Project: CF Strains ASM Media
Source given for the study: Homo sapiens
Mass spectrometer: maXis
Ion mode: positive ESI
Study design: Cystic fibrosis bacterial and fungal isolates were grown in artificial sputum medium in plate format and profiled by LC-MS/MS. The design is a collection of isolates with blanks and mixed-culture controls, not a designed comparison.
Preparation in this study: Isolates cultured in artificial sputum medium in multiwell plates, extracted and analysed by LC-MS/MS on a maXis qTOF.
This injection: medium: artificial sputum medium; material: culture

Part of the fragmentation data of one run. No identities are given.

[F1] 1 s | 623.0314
strong (>30%): 455.9859 540.0074 558.0160 623.0327
medium (5-30%): 123.9976 165.0208 181.9774 245.9369 248.9783 270.9910 274.9288 288.9901 291.9341 311.9589 329.9544 351.9602 373.9641 393.9689 413.9844 415.9702 457.9821 475.9930 476.3778 477.9934 541.0076 542.0179 559.0308 621.1181

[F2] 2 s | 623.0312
strong (>30%): 477.9921 540.0077 558.0184 623.0303
medium (5-30%): 125.9932 189.1774 212.9230 234.9214 248.9871 270.0036 289.9428 329.9565 331.9576 332.9686 341.0165 349.0511 351.9586 353.9572 393.9730 412.9586 413.9788 416.9485 433.9953 455.9886 475.9987 494.0008 519.9858 541.0062

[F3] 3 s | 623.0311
strong (>30%): 393.9694 540.0067 623.0295
medium (5-30%): 124.0020 125.9944 146.0160 146.9712 205.9547 207.1632 268.9854 274.9385 288.9338 290.0116 331.9546 352.9653 395.9606 413.9764 414.9733 415.0457 415.9688 455.9920 457.9903 475.9846 477.9905 519.9905 540.0773 541.0172 558.0114

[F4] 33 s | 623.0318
strong (>30%): 540.0093 558.0237 623.0294
medium (5-30%): 112.0504 125.9910 127.9891 145.9944 232.1419 288.9307 289.9593 291.9446 292.9200 309.9556 331.9506 353.9513 354.9397 372.9442 393.9754 394.9832 413.9782 415.9720 455.9887 475.9968 477.9923 507.7922 541.0078 542.0039 559.0931

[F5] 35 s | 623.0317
strong (>30%): 331.9567 415.9741 475.9962 477.9918 540.0057 623.0354
medium (5-30%): 125.9897 245.9404 287.9475 289.9443 290.9298 292.9267 310.9343 311.9495 329.9600 332.9399 334.9354 349.9557 373.9689 393.9693 395.9629 413.9791 448.8672 455.9825 471.9882 519.9923 541.0030 558.0221

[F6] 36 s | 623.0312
strong (>30%): 475.9961 477.9866 540.0051 623.0338
medium (5-30%): 125.9918 204.9674 221.9496 226.9797 247.9422 250.9058 278.7453 287.9413 288.9258 309.9547 311.9657 329.9722 331.9563 349.9623 351.9601 393.9821 395.9662 415.9733 455.9934 457.9805 478.9830 541.0092 558.0176 602.0169

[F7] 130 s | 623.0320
strong (>30%): 393.9690 477.9874 540.0067 558.0113 623.0340
medium (5-30%): 60.9078 124.0042 289.9407 290.9252 292.9221 309.9522 311.9449 331.9522 391.9839 398.9573 413.9796 414.9654 415.9733 455.9850 456.9920 457.9821 475.9938 477.0007 478.4410 478.9922 541.0097 583.5811 602.0335

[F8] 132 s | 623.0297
strong (>30%): 540.0044 623.0332
medium (5-30%): 204.9736 245.9241 270.9907 288.9333 289.9439 290.9261 311.1410 311.9491 332.9301 393.9688 394.0222 395.9607 413.9794 414.9808 415.9791 455.9855 456.9895 475.9940 476.0518 477.9919 478.9815 495.9845 541.0059 558.0159 559.0208 602.0342

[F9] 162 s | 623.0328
strong (>30%): 475.9916 540.0002 558.0192 623.0305
medium (5-30%): 186.9612 189.9630 250.3049 291.9353 292.9301 309.9560 331.9503 333.9578 351.9576 357.9650 393.9684 394.0056 413.9755 433.9915 440.8053 455.9904 457.0029 475.7620 477.9890 494.0165 499.8592 540.0853 602.0253 620.9695

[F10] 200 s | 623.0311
strong (>30%): 477.9901 540.0067 623.0326
medium (5-30%): 100.0095 164.9672 269.9384 289.9442 291.9370 334.9539 354.9426 362.6666 383.1089 393.9711 413.2417 413.9810 415.9641 455.9910 457.9815 475.9990 479.9964 493.9997 494.8056 540.0605 541.0055 541.6340 542.0134 556.8254 558.0137

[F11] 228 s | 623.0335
strong (>30%): 540.0075 558.0172 623.0302
medium (5-30%): 86.9818 87.1061 120.0819 186.9610 190.9834 204.9830 205.9061 320.1259 329.9529 351.9624 393.9745 395.9638 405.2109 413.9755 415.9719 416.0008 427.7563 455.9911 456.9879 457.9831 475.9888 477.9872 541.0160 541.3895 620.5529

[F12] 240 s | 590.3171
strong (>30%): 213.0867
medium (5-30%): 45.0450 112.0778 130.0687 153.1092 183.1187 201.1308 212.1106 228.9757 244.1041 264.1464 298.1653 325.2280 326.1692 328.1795 335.1539 338.2287 339.8062 397.2397 425.2350 426.2304 440.8761 448.3285 458.1848 458.9510 499.2725 516.2304 590.3090

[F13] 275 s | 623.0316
strong (>30%): 540.0040 623.0283
medium (5-30%): 125.9932 164.9593 193.9756 204.9801 208.9638 227.9930 269.9366 274.9252 311.9520 329.9550 331.9568 393.9695 395.9643 413.9784 416.9448 416.9694 430.3751 455.9902 469.9476 475.9936 477.9907 479.0037 519.9974 541.0053 558.0163 559.0184

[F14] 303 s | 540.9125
strong (>30%): 210.0658 352.9478 354.9468 379.0327 381.0307 540.9127
medium (5-30%): 153.0016 180.1291 181.0698 182.0764 192.0701 200.9534 202.9500 209.0623 211.0712 234.9245 260.7811 276.7379 378.0187 380.0326 381.0753 382.0358 382.0900 442.9373 444.9232 446.9169 448.9727 459.9408

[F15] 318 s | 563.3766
strong (>30%): 563.3792
medium (5-30%): 120.0842 139.1142 158.0204 184.9816 238.9570 247.0475 248.0828 255.1235 278.9940 287.1611 296.8965 299.0170 343.2000 353.2300 384.0970 392.9088 395.0433 423.1736 423.3886 427.7189 428.0397 438.8285 443.2076 469.1676 484.1705 522.5000 543.2858

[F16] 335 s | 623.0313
strong (>30%): 540.0064 558.0151 621.4181 623.0300
medium (5-30%): 125.9900 175.1430 204.9716 222.8804 228.9696 248.9902 254.9269 270.9807 287.9526 311.9564 316.9394 331.9546 351.9486 393.9699 394.0092 415.9699 455.9865 457.9834 475.9943 476.9924 477.9902 541.0058 542.0103 559.0047

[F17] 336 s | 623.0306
strong (>30%): 477.9888 540.0025 558.0088 621.4185 623.0303
medium (5-30%): 87.0263 140.0067 172.9897 250.0657 263.9395 268.9363 290.9283 330.0168 331.9453 349.9688 351.9629 373.9635 382.8789 393.9749 395.9650 410.8685 419.2637 444.0159 451.1653 475.9881 477.0023 563.9114 620.3696

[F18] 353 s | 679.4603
strong (>30%): 679.4616
medium (5-30%): 167.0341 195.0099 222.2819 234.9674 259.0988 280.8738 306.6730 321.1295 324.2540 330.8231 346.9044 368.0965 400.8775 411.1351 432.8701 452.1968 464.1231 496.2571 506.9643 528.2416 530.9452 550.9963 575.3795 579.1621 603.2504 605.4935 674.5359

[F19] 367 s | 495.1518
strong (>30%): 437.1961
medium (5-30%): 159.0266 160.0434 184.0720 186.9174 202.1043 203.8035 248.1236 263.0070 275.2053 282.2909 289.0642 291.6894 326.8860 339.2198 346.1711 373.1779 382.7348 389.9200 397.0095 401.2629 436.9526 438.1993 439.0161 439.2014 440.1622 448.0713 478.8230

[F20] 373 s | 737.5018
strong (>30%): 437.1936 438.1978 737.5067
medium (5-30%): 115.0413 118.0888 120.0888 175.1300 184.0749 222.1927 271.8294 301.0353 317.2016 318.0341 324.1350 371.2265 384.1796 386.7241 437.1559 439.2125 440.1962 629.0053 641.4855 644.0192 646.8334 676.1783 721.0800 734.9177 735.5645

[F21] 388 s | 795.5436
strong (>30%): 795.5504
medium (5-30%): 86.0980 98.9765 117.0908 136.9240 173.1155 175.1313 210.1208 259.1243 301.1802 387.9683 411.9012 466.2151 510.2551 510.3086 536.0967 537.5244 540.0668 593.3701 605.5618 621.1430 631.9752 653.8240 704.1052 715.1778 757.9717 775.0378 793.4357

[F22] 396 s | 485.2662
strong (>30%): 445.2316
medium (5-30%): 120.9639 123.1204 137.0938 164.0090 195.0029 282.2779 285.9435 290.2453 313.2241 322.8986 324.6620 325.2711 326.2796 339.2679 365.2667 427.2228 445.0768 446.2401 448.8465
weak (<5%): 176.9948 311.2606 324.8268 336.1701 340.8258 358.3111 442.2715 462.2248

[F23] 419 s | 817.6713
strong (>30%): 184.0736
medium (5-30%): 104.1121 124.9990 151.0111 180.9251 187.0835 229.1443 336.9214 352.9057 367.0521 371.1537 467.2034 472.9349 473.7393 481.1362 525.2485 532.1458 546.3817 573.0118 634.8569 665.0900 668.8788 676.6282 691.9156 694.4016 703.0558 727.9288 817.6794

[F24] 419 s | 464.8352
strong (>30%): 109.1074 117.0951 124.9357 131.0728 139.1169 218.0461 220.9736 228.1734 233.1749 248.1709 249.1584 263.2718 270.1703 276.9199 288.8687 325.2804 327.0663 327.2871 329.0104 355.0778 365.0098 369.0657 371.1576 385.3416 389.2104 431.3163 435.3260 462.3858

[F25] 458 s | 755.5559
strong (>30%): 184.0724
medium (5-30%): 86.0980 133.0992 146.9905 149.9333 182.9790 183.1189 201.1083 210.0802 231.0767 239.2341 242.2908 298.1417 323.1452 323.2238 355.3147 410.2286 429.1146 436.6916 452.8648 474.1548 523.3232 569.3016 574.2402 613.5123 659.5934 661.6051 694.3702

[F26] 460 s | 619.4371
strong (>30%): 393.9734 477.9904 540.0067 619.4374
medium (5-30%): 142.9504 146.9807 185.0227 191.9626 193.0824 222.9012 252.1416 269.9316 283.2738 289.9404 321.2467 321.6636 322.2557 336.9466 351.9538 374.0465 380.0487 415.9649 457.0025 478.9581 479.0277 541.0074 558.0225 617.2420

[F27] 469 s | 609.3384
strong (>30%): 609.3380
medium (5-30%): 115.9620 142.9005 158.1081 214.1158 262.9008 265.0648 288.1493 297.2155 303.9600 323.2486 343.2299 356.0905 371.9006 395.0478 396.0757 405.1950 408.9088 435.3381 447.2137 467.3615 510.0343 545.4432 562.2466 589.2609 606.5499 607.5686
weak (<5%): 282.2811

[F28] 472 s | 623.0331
strong (>30%): 321.2383 322.2506 475.9985 477.9900 540.0086 623.0294
medium (5-30%): 163.1136 216.9115 247.9422 268.9952 281.1467 331.9518 343.2336 351.9567 356.9538 393.9722 416.9502 430.1237 448.8336 455.9803 479.8331 520.0720 527.4327 530.7339 533.2465 558.0162 619.4353 620.4431

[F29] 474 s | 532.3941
strong (>30%): 404.9471 532.3913
medium (5-30%): 80.9483 115.0732 153.1289 175.1299 176.0650 209.0300 242.2845 263.1266 290.1572 301.1283 311.2605 321.2468 322.2773 359.2485 363.2345 397.1566 404.1434 422.3387 460.2722 462.2232 471.8935 476.4471 484.3024 486.8343 495.3538 515.3636

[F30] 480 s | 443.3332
strong (>30%): 443.3337
medium (5-30%): 97.0674 102.0916 112.1262 142.9480 145.0519 189.1281 213.1628 215.1351 257.1106 267.0848 280.9401 281.0634 283.2605 284.1645 313.0445 313.1782 319.1942 329.0967 371.1841 422.2691 427.9209 440.4378

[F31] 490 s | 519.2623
strong (>30%): 519.2634
medium (5-30%): 98.9843 145.0136 151.1478 205.9290 254.8222 267.0848 277.2142 282.2844 307.1102 308.1155 308.1609 317.2155 324.1748 325.0882 356.3794 360.1721 364.1733 369.3748 394.3369 452.2301 484.3898 502.0701 516.3568 516.4019 517.3464 517.4595 517.6268

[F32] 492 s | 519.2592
strong (>30%): 519.2610
medium (5-30%): 93.1306 169.0284 179.0715 192.1363 217.2542 239.9325 242.3031 251.0476 251.1453 260.1588 278.1252 281.1202 307.1066 308.1052 333.0393 343.2190 344.2214 345.1552 363.1729 370.3575 375.2049 385.3063 388.8183 460.9848 490.8647 508.4645 517.3479

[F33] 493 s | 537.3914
strong (>30%): 497.2791
medium (5-30%): 84.0865 95.0840 100.0791 121.1017 163.0020 167.1110 218.1106 229.1171 252.0691 258.0150 259.2362 264.2690 282.1410 282.2776 283.2807 307.1053 311.2500 355.2215 359.1431 363.1711 386.1535 419.2247 441.2191 442.2144 443.2125 475.2850 498.2847

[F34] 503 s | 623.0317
strong (>30%): 264.2716 475.9948 477.9924 540.0054 623.0300
medium (5-30%): 75.9973 100.9999 117.0520 206.9716 251.2587 319.2724 332.9449 333.9532 338.3421 341.2075 353.9444 373.9722 393.9681 395.9610 415.9785 455.0797 479.9028 541.0035 558.0206 579.3960 581.3978 603.4012 621.4003

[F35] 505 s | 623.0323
strong (>30%): 290.9232 393.9701 455.9928 475.9969 540.0083 541.0001 558.0155 623.0360
medium (5-30%): 115.0754 184.0724 235.0130 264.2670 265.2727 266.2930 267.9532 272.9318 283.2842 294.0985 301.2213 321.9671 329.9739 331.9509 353.2834 387.6826 415.9799 477.9908 539.9423 558.0760

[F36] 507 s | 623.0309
strong (>30%): 184.0721 264.2692 351.9575 415.9724 455.9844 477.9905 540.0031 623.0312
medium (5-30%): 123.1159 150.0622 177.1136 204.9745 215.1555 215.1846 283.0196 287.9690 333.9648 334.9427 371.9427 394.9845 413.9654 457.9750 476.0023 516.0315 557.9607 558.0074 560.0333 620.5134

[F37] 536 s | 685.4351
strong (>30%): 685.4336
medium (5-30%): 95.0898 143.0694 157.1249 184.0738 198.9211 217.1575 250.1759 264.2693 300.2804 301.1352 316.9537 353.2877 354.2700 403.3207 439.2957 459.2876 552.3343 609.4019 624.9336 643.0420 665.4609 683.5070
weak (<5%): 237.1234 257.2397 402.2874 430.9158 681.0199

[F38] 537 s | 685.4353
strong (>30%): 685.4360
medium (5-30%): 135.1181 163.1443 205.1968 236.1572 239.0252 270.1672 298.3512 301.2079 302.2161 313.2736 319.2372 326.0390 353.2752 354.2852 358.7705 373.1902 478.2630 481.7863 495.2613 496.2584 533.0589 589.5511 610.3948 665.4902 682.5256 683.4243 683.5075

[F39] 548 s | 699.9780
strong (>30%): 184.0744
medium (5-30%): 98.9865 117.0930 118.1003 125.0122 155.1825 157.1051 185.0768 186.1243 223.0975 242.2848 244.1697 255.1528 291.2252 332.2167 389.2625 415.2083 429.2920 484.2812 520.8845 521.3701 543.9640 559.5311 560.5211 601.2506 601.5382 605.5447 699.9845

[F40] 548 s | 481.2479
strong (>30%): 481.2450
medium (5-30%): 125.1203 133.0832 167.9706 191.1074 213.1341 235.0985 239.1482 245.1460 271.2695 275.0873 307.0910 307.2234 309.1253 313.2948 320.2255 333.1776 341.1969 371.1693 379.3289 380.2160 383.1170 414.1720 419.3908 425.3021 426.1880 462.3221 464.3203

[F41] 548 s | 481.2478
strong (>30%): 481.2448
medium (5-30%): 141.1311 152.0119 163.1570 184.1291 184.8959 196.0022 197.1896 201.1169 225.0435 256.2684 263.0494 265.2495 273.1093 275.0784 276.0838 284.3425 285.2651 302.9665 326.2939 337.9184 376.3805 389.0773 410.3697 425.1786 427.3583 464.3969 479.4505

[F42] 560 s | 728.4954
strong (>30%): 184.0730 685.4324 686.4431
medium (5-30%): 84.0263 117.0900 159.1471 175.0746 175.1371 186.1267 233.1730 244.1662 273.1887 291.2206 308.2891 339.2970 358.2544 429.2748 445.2778 489.9091 560.5039 589.5143 589.5552 590.5146 627.5350 666.4769 687.4270 726.5748 728.4852

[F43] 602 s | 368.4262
strong (>30%): 368.4240
medium (5-30%): 80.9519 102.0434 113.1326 123.1182 145.1071 152.1099 158.1082 175.0432 184.0696 219.7902 264.2754 309.2369 309.3837 324.3213 348.0530
weak (<5%): 197.1336

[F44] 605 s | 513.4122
strong (>30%): 513.4131
medium (5-30%): 79.0547 96.0946 137.1310 209.0730 210.1868 228.2332 242.1761 254.2418 256.2629 277.8036 282.9160 283.2655 285.8290 286.1797 335.2702 337.8193 339.2457 346.1454 382.8479 402.2393 403.2007 426.8061 427.2508 469.3532 482.3618 497.3420 510.2362

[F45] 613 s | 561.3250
strong (>30%): 282.2800 309.3245 310.3122 561.3300
medium (5-30%): 87.1006 125.0401 177.1270 200.8377 210.1927 215.9728 241.0916 257.1791 279.1838 281.2981 299.3095 310.2724 310.3564 311.1483 329.2267 333.1262 393.1498 399.2391 429.2462 446.2434 516.3254 521.0156 559.3818 559.5239

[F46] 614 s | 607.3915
strong (>30%): 264.2695 439.2082 495.2659 496.2748
medium (5-30%): 62.9239 107.0532 115.0797 131.1638 250.2516 251.2682 252.2680 263.2330 265.2720 271.2660 282.2800 310.3072 323.2882 327.2567 334.3102 418.2513 440.2053 551.3242 552.3317 553.3445 604.4177 605.3893 605.3976 607.3883

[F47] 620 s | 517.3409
strong (>30%): 307.1077 363.1710
medium (5-30%): 121.1124 153.0722 155.0312 171.1228 175.0140 251.0461 252.0509 264.2621 291.0758 307.1542 308.1107 309.1071 347.1370 364.1742 365.1721 366.1723 381.1742 382.1750 403.2323 413.2855 419.2379 459.2657 484.4156 497.3683 515.3524 517.3353

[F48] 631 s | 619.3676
strong (>30%): 264.2686 540.0071 558.0170 559.5193 619.3638
medium (5-30%): 82.9456 134.1008 135.1202 163.1465 167.9986 184.1099 185.0957 249.9557 262.1052 291.9374 310.9965 333.9829 343.3034 356.3530 371.9656 393.9683 415.9628 567.3011 577.5454 580.3386 590.5931 615.1128 617.4249

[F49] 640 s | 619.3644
strong (>30%): 264.2670 282.2833 619.3621
medium (5-30%): 93.0712 102.0695 186.9612 193.1958 227.0158 229.9243 237.1571 257.2621 267.1240 303.3090 309.9539 339.0739 340.3599 350.2704 357.0779 362.3040 380.3142 393.9819 426.3313 455.9831 475.9949 540.0108 558.0287 559.4647 571.5139

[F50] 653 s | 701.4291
strong (>30%): 184.0730 701.4299
medium (5-30%): 86.0979 90.9850 123.1181 185.0784 215.1789 235.1683 247.2541 264.2686 356.0838 367.2004 389.2063 449.2086 502.5113 502.5514 503.3984 503.4921 537.4043 545.4850 584.3541 593.7038 640.5087 641.5071 645.8779 698.4405 699.4406 699.5229

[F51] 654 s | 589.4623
strong (>30%): 587.5500
medium (5-30%): 93.0712 231.1709 262.2504 264.2658 273.1716 276.2422 283.2708 284.3055 287.9876 290.2962 310.3099 337.3667 363.1789 363.2082 365.2264 421.2652 429.2794 443.3466 471.3325 493.3034 501.4561 525.3489 563.3600 564.2427 586.4659 586.5392 587.4109
